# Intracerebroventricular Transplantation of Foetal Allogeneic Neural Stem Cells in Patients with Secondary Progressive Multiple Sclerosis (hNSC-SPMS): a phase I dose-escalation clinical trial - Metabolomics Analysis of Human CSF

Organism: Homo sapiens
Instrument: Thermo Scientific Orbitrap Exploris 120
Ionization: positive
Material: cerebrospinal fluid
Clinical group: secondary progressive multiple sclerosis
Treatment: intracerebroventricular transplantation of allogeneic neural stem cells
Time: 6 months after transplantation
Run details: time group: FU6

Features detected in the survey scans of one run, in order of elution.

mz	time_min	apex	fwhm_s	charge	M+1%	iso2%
553.100	2.81	1.7e5	5	1	37	27
73.047	2.81	1.6e5	2	-	-	-
80.948	2.81	1.6e5	1	-	-	-
382.045	2.81	1.0e5	2	-	-	-
406.952	2.81	8.5e4	1	-	-	-
535.171	2.81	8.3e4	1	-	-	-
503.162	2.81	7.4e4	2	-	-	-
173.941	2.81	6.6e4	1	-	-	-
132.987	2.81	6.5e4	1	-	-	-
107.967	2.81	6.4e4	1	-	-	-
120.987	2.81	6.2e4	1	-	-	-
132.003	2.81	6.1e4	2	-	-	-
147.064	2.81	5.9e4	2	-	-	-
256.962	2.81	5.6e4	2	-	-	-
284.910	2.81	5.3e4	9	-	-	-
136.048	2.81	4.6e4	3	-	-	-
542.928	2.81	4.3e4	4	-	-	-
243.942	2.81	4.0e4	3	-	-	-
575.413	2.81	6.7e5	3	1	30	-
763.084	2.82	2.0e5	1	1	65	44
879.189	2.82	1.6e5	2	1	46	-
312.326	2.82	1.4e5	3	-	-	-
711.128	2.82	1.4e5	1	1	53	32
200.165	2.82	1.3e5	1	-	-	-
667.177	2.82	9.2e4	3	-	-	-
261.131	2.82	8.7e4	14	-	-	-
383.204	2.82	8.0e4	14	-	-	-
751.389	2.82	6.6e4	2	-	-	-
788.617	2.82	6.3e4	14	-	-	-
216.159	2.82	5.4e4	1	-	-	-
924.196	2.82	4.4e4	2	-	-	-
619.310	2.82	2.4e5	1	1	28	-
380.277	2.82	2.1e5	1	-	-	-
635.130	2.82	1.9e5	4	1	58	-
663.337	2.82	1.5e5	1	1	28	-
707.363	2.82	1.1e5	2	1	35	-
341.352	2.82	1.0e5	2	-	-	-
695.097	2.82	7.2e4	3	-	-	-
717.079	2.82	6.8e4	1	-	-	-
567.062	2.82	6.5e4	1	-	-	-
361.222	2.82	4.2e4	1	-	-	-
482.405	2.83	3.8e5	3	1	24	-
526.432	2.83	3.2e5	1	1	30	-
540.124	2.83	2.2e5	1	1	52	36
505.087	2.83	1.9e5	2	1	30	27
575.284	2.83	1.1e5	3	1	36	-
329.160	2.83	8.2e4	14	-	-	-
709.148	2.83	4.9e4	2	-	-	-
705.212	2.83	4.9e4	2	-	-	-
403.233	2.83	6.4e5	15	1	21	-
713.107	2.83	1.2e5	1	-	-	-
451.340	2.83	5.3e4	2	-	-	-
736.858	2.83	4.3e4	1	-	-	-
271.227	2.83	4.0e4	1	-	-	-
360.324	2.84	3.1e5	2	1	24	-
140.068	2.84	2.8e5	4	-	-	-
321.315	2.84	2.7e5	3	1	23	-
239.237	2.84	1.5e5	2	-	-	-
906.826	2.84	1.2e5	3	-	-	-
353.266	2.84	1.1e5	2	-	-	-
234.132	2.84	9.5e4	2	-	-	-
401.314	2.84	8.4e4	2	-	-	-
367.246	2.84	4.4e4	3	-	-	-
437.194	2.84	4.3e4	2	-	-	-
698.662	2.84	4.1e4	1	-	-	-
675.676	2.84	2.8e5	3	1	60	18
339.158	2.84	1.3e5	2	-	-	-
556.860	2.84	1.0e5	8	-	-	-
427.246	2.84	6.6e4	1	-	-	-
425.287	2.84	5.7e5	1	1	21	-
785.147	2.85	4.6e5	2	1	59	42
721.185	2.85	4.3e5	3	1	60	44
716.230	2.85	3.1e5	2	1	67	46
103.956	2.85	2.7e5	2	-	-	-
862.204	2.85	1.8e5	2	-	-	-
873.180	2.85	1.3e5	4	-	-	-
905.080	2.85	1.3e5	2	-	-	-
651.126	2.85	1.0e5	1	-	-	-
445.341	2.85	1.0e5	3	-	-	-
907.078	2.85	9.7e4	2	-	-	-
768.118	2.85	9.4e4	2	1	59	69
311.255	2.85	8.5e4	1	-	-	-
105.043	2.85	7.2e4	2	-	-	-
782.189	2.85	7.0e4	3	1	76	-
150.128	2.85	6.7e4	15	-	-	-
780.191	2.85	6.6e4	2	-	-	-
121.966	2.85	5.3e5	2	-	-	-
438.379	2.85	3.4e5	2	1	31	-
394.353	2.85	3.3e5	1	-	-	-
878.285	2.85	2.5e5	1	1	80	68
876.267	2.85	1.9e5	1	-	-	-
727.123	2.85	1.4e5	2	1	60	54
350.327	2.85	1.2e5	1	-	-	-
840.182	2.85	8.1e4	3	-	-	-
923.194	2.85	7.5e4	1	-	-	-
153.139	2.85	5.7e4	1	-	-	-
377.326	2.86	5.9e4	2	-	-	-
131.904	2.86	5.1e4	2	-	-	-
177.040	2.87	5.2e5	1	-	-	-
322.078	2.87	3.8e5	2	-	-	-
